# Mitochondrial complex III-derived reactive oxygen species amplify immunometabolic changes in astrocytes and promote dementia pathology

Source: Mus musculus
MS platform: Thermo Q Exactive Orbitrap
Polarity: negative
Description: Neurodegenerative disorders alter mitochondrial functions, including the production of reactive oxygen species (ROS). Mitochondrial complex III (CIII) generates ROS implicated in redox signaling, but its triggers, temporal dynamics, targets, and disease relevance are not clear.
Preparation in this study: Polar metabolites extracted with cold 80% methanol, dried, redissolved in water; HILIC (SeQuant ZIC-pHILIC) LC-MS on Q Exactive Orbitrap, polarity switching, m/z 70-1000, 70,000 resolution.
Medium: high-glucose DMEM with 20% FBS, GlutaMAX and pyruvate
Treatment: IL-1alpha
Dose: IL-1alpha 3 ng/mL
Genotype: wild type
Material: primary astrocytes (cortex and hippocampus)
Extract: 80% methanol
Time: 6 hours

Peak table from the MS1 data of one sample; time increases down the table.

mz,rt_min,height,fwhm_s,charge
158.118,6.91,7.5e4,13,-
138.031,6.91,5.8e4,378,-
485.183,6.91,5.1e4,11,1
567.186,6.91,4.3e4,13,-
130.074,6.91,3.3e4,5,-
568.187,6.91,3.2e4,9,-
170.996,6.91,3.0e4,18,-
283.163,6.93,1.4e5,13,-
343.172,6.93,1.4e5,11,1
189.034,6.93,1.1e5,11,-
208.934,6.93,5.3e4,22,-
143.021,6.93,4.8e4,308,-
110.976,6.93,4.3e4,15,-
197.057,6.93,3.3e4,112,-
294.093,6.93,3.0e4,13,-
262.129,6.93,3.0e4,11,-
274.103,6.95,3.3e4,11,-
149.035,6.95,3.2e4,151,-
228.064,6.95,3.0e4,16,-
649.188,6.95,2.9e4,13,-
344.132,6.95,2.8e4,9,-
437.107,6.95,2.6e4,15,-
404.140,6.95,2.3e4,11,-
145.041,6.95,2.2e4,38,-
131.084,6.97,1.8e5,13,-
170.079,6.97,9.3e4,15,-
226.075,6.97,5.3e4,13,-
258.083,6.97,4.2e4,12,-
134.036,6.97,4.0e4,128,-
275.073,6.97,3.7e4,11,-
425.175,6.97,3.7e4,10,-
145.014,6.97,3.6e4,56,-
113.061,6.97,3.4e4,488,-
200.056,6.97,2.9e4,58,-
148.052,6.97,2.7e4,104,-
101.981,6.97,2.7e4,7,-
368.005,6.97,2.6e4,20,-
98.949,6.97,2.5e4,13,-
357.076,6.97,2.3e4,7,-
130.077,6.99,4.3e4,17,-
